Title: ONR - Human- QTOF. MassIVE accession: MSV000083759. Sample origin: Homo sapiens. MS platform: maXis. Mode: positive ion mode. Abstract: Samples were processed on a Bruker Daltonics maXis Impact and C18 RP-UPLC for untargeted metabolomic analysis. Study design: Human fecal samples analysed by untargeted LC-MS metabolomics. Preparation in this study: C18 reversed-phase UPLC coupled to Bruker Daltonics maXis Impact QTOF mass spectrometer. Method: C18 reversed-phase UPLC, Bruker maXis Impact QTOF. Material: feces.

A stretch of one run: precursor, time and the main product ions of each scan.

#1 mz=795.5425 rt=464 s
<pre>
add_peak(139.0736, 1)
add_peak(200.9549, 1)
add_peak(227.1261, 1)
add_peak(667.3100, 2)
add_peak(759.4179, 1)
add_peak(792.4355, 4)
add_peak(792.5085, 2)
add_peak(793.4717, 4)
add_peak(795.5437, 100)
</pre>

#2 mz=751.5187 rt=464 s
<pre>
add_peak(125.0964, 1)
add_peak(155.1065, 1)
add_peak(293.2107, 1)
add_peak(339.2161, 1)
add_peak(345.2392, 2)
add_peak(353.2011, 1)
add_peak(748.4364, 2)
add_peak(748.9456, 1)
add_peak(749.4369, 6)
add_peak(751.5182, 100)
</pre>

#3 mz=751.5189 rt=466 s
<pre>
add_peak(191.1084, 1)
add_peak(211.0950, 1)
add_peak(227.1264, 2)
add_peak(265.1065, 1)
add_peak(267.1571, 1)
add_peak(283.0196, 1)
add_peak(363.2252, 1)
add_peak(398.2130, 1)
add_peak(415.2370, 1)
add_peak(424.1988, 1)
add_peak(473.2903, 1)
add_peak(734.4424, 1)
add_peak(748.4619, 1)
add_peak(749.4434, 7)
add_peak(751.5167, 100)
</pre>

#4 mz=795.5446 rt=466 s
<pre>
add_peak(177.1098, 1)
add_peak(227.1287, 1)
add_peak(245.1335, 1)
add_peak(247.1342, 1)
add_peak(255.1572, 1)
add_peak(280.2376, 1)
add_peak(381.2093, 1)
add_peak(792.4743, 1)
add_peak(793.4297, 2)
add_peak(793.4611, 2)
add_peak(793.5189, 1)
add_peak(795.5447, 100)
</pre>

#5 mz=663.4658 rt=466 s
<pre>
add_peak(125.0989, 1)
add_peak(154.0862, 1)
add_peak(159.1155, 1)
add_peak(227.1241, 1)
add_peak(275.1964, 1)
add_peak(345.2359, 1)
add_peak(507.3354, 1)
add_peak(545.3482, 1)
add_peak(547.3641, 1)
add_peak(660.3772, 1)
add_peak(660.4364, 1)
add_peak(661.3286, 1)
add_peak(661.4234, 3)
add_peak(663.4650, 100)
</pre>

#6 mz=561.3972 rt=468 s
<pre>
add_peak(133.1026, 2)
add_peak(193.1181, 2)
add_peak(283.2620, 2)
add_peak(293.1698, 2)
add_peak(447.2700, 3)
add_peak(505.3120, 2)
add_peak(559.3512, 4)
add_peak(559.3961, 2)
add_peak(561.3984, 100)
</pre>

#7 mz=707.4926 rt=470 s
<pre>
add_peak(171.0992, 1)
add_peak(189.1107, 1)
add_peak(227.1279, 1)
add_peak(291.1584, 1)
add_peak(691.3913, 1)
add_peak(704.4082, 1)
add_peak(704.9020, 1)
add_peak(705.4188, 3)
add_peak(707.4913, 100)
</pre>

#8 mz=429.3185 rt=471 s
<pre>
add_peak(90.9769, 3)
add_peak(97.1002, 3)
add_peak(147.1158, 3)
add_peak(158.9630, 3)
add_peak(279.1562, 3)
add_peak(311.2949, 8)
add_peak(429.3192, 100)
</pre>

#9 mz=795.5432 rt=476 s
<pre>
add_peak(489.3049, 5)
add_peak(519.2869, 5)
add_peak(792.4603, 6)
add_peak(793.4453, 18)
add_peak(795.5448, 100)
</pre>

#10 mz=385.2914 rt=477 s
<pre>
add_peak(109.1032, 7)
add_peak(297.2804, 10)
add_peak(324.3252, 18)
add_peak(325.3272, 5)
add_peak(385.2929, 100)
</pre>

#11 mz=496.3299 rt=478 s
<pre>
add_peak(493.2831, 6)
add_peak(493.3105, 10)
add_peak(493.3553, 10)
add_peak(494.3578, 6)
add_peak(494.5604, 4)
add_peak(496.3288, 100)
</pre>

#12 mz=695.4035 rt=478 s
<pre>
add_peak(121.0981, 4)
add_peak(227.1251, 12)
add_peak(281.1742, 10)
add_peak(293.2172, 5)
add_peak(400.2437, 5)
add_peak(437.2142, 6)
add_peak(438.2129, 5)
add_peak(507.2983, 16)
add_peak(509.3012, 8)
add_peak(693.4142, 23)
add_peak(695.4025, 100)
</pre>

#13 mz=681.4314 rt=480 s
<pre>
add_peak(195.0950, 5)
add_peak(227.1281, 5)
add_peak(241.1494, 6)
add_peak(251.1265, 5)
add_peak(663.4378, 4)
add_peak(664.4175, 4)
add_peak(675.6972, 7)
add_peak(678.3962, 4)
add_peak(678.4353, 9)
add_peak(678.4828, 20)
add_peak(679.4259, 31)
add_peak(681.4321, 100)
</pre>

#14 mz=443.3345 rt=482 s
<pre>
add_peak(159.1204, 2)
add_peak(163.1452, 1)
add_peak(177.0250, 2)
add_peak(179.0665, 6)
add_peak(223.0915, 1)
add_peak(259.0332, 3)
add_peak(315.0961, 7)
add_peak(333.1040, 5)
add_peak(345.1669, 1)
add_peak(389.1674, 8)
add_peak(443.3333, 100)
</pre>

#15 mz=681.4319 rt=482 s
<pre>
add_peak(149.1335, 4)
add_peak(209.1176, 5)
add_peak(277.1802, 4)
add_peak(321.2416, 5)
add_peak(493.3197, 4)
add_peak(663.4332, 4)
add_peak(678.3619, 4)
add_peak(678.4860, 27)
add_peak(679.4222, 21)
add_peak(681.4333, 100)
</pre>

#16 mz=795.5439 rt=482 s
<pre>
add_peak(195.0963, 6)
add_peak(283.0215, 6)
add_peak(463.2963, 6)
add_peak(533.3777, 7)
add_peak(792.4690, 5)
add_peak(793.4197, 13)
add_peak(793.4819, 17)
add_peak(795.5471, 100)
</pre>

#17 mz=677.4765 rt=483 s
<pre>
add_peak(64.9785, 5)
add_peak(159.1157, 6)
add_peak(181.1208, 5)
add_peak(200.9525, 8)
add_peak(227.1248, 8)
add_peak(245.1526, 5)
add_peak(435.2749, 6)
add_peak(451.3202, 6)
add_peak(485.3315, 5)
add_peak(493.3347, 6)
add_peak(659.4144, 5)
add_peak(674.3930, 6)
add_peak(675.3969, 22)
add_peak(677.4830, 100)
</pre>

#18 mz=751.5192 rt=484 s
<pre>
add_peak(107.0841, 3)
add_peak(125.0954, 4)
add_peak(209.0817, 3)
add_peak(227.1266, 6)
add_peak(445.2245, 4)
add_peak(561.3508, 3)
add_peak(748.4584, 5)
add_peak(749.4452, 15)
add_peak(751.5170, 100)
</pre>

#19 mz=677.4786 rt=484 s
<pre>
add_peak(111.0801, 4)
add_peak(135.0793, 7)
add_peak(164.1135, 4)
add_peak(200.9508, 5)
add_peak(211.0960, 4)
add_peak(221.1095, 4)
add_peak(227.1280, 11)
add_peak(335.1785, 4)
add_peak(674.4276, 7)
add_peak(675.4058, 15)
add_peak(675.4522, 14)
add_peak(677.4786, 100)
</pre>

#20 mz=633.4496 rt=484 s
<pre>
add_peak(477.3352, 5)
add_peak(631.3972, 11)
add_peak(633.4525, 100)
</pre>

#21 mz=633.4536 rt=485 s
<pre>
add_peak(249.1481, 6)
add_peak(631.4106, 14)
add_peak(633.4557, 100)
</pre>

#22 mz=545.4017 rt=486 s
<pre>
add_peak(171.1012, 8)
add_peak(215.1274, 4)
add_peak(227.1257, 6)
add_peak(246.1421, 4)
add_peak(283.2633, 8)
add_peak(361.1980, 4)
add_peak(375.1761, 5)
add_peak(509.2778, 4)
add_peak(543.2926, 5)
add_peak(543.4478, 5)
add_peak(545.4012, 100)
</pre>

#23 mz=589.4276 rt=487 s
<pre>
add_peak(558.0201, 9)
add_peak(564.0157, 4)
add_peak(587.3546, 5)
add_peak(589.4290, 100)
</pre>

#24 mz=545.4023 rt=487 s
<pre>
add_peak(109.1015, 4)
add_peak(125.0958, 3)
add_peak(209.0782, 3)
add_peak(215.1268, 6)
add_peak(227.1277, 4)
add_peak(245.1384, 4)
add_peak(283.2632, 4)
add_peak(339.2911, 3)
add_peak(375.1981, 3)
add_peak(509.3999, 3)
add_peak(543.3349, 8)
add_peak(543.4410, 3)
add_peak(545.4037, 100)
</pre>

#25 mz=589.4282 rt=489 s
<pre>
add_peak(97.1010, 5)
add_peak(125.0974, 7)
add_peak(531.2593, 17)
add_peak(532.2678, 9)
add_peak(558.0203, 9)
add_peak(587.3353, 5)
add_peak(587.3883, 8)
add_peak(589.4310, 100)
</pre>

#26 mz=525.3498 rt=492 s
<pre>
add_peak(89.0599, 4)
add_peak(133.0914, 4)
add_peak(153.0914, 4)
add_peak(319.1064, 6)
add_peak(375.1713, 14)
add_peak(431.2357, 6)
add_peak(522.3439, 4)
add_peak(522.6002, 12)
add_peak(523.3519, 4)
add_peak(523.6072, 10)
add_peak(525.3480, 100)
</pre>

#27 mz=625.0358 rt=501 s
<pre>
add_peak(393.9710, 2)
add_peak(455.9879, 2)
add_peak(475.9932, 2)
add_peak(477.9897, 4)
add_peak(540.0059, 11)
add_peak(558.0161, 4)
add_peak(622.0286, 100)
add_peak(623.0316, 18)
</pre>

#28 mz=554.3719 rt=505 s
<pre>
add_peak(295.1112, 3)
add_peak(298.3504, 3)
add_peak(307.1508, 4)
add_peak(550.6234, 3)
add_peak(551.3790, 7)
add_peak(551.6335, 45)
add_peak(552.3558, 4)
add_peak(552.6331, 8)
add_peak(554.3715, 100)
</pre>

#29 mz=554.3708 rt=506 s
<pre>
add_peak(111.0791, 3)
add_peak(123.0398, 2)
add_peak(181.0834, 3)
add_peak(199.1314, 2)
add_peak(551.3696, 6)
add_peak(551.6374, 35)
add_peak(552.3651, 3)
add_peak(552.6370, 7)
add_peak(554.3702, 100)
</pre>

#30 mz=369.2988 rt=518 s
<pre>
add_peak(123.0771, 6)
add_peak(179.0666, 5)
add_peak(324.3212, 6)
add_peak(369.2981, 100)
</pre>
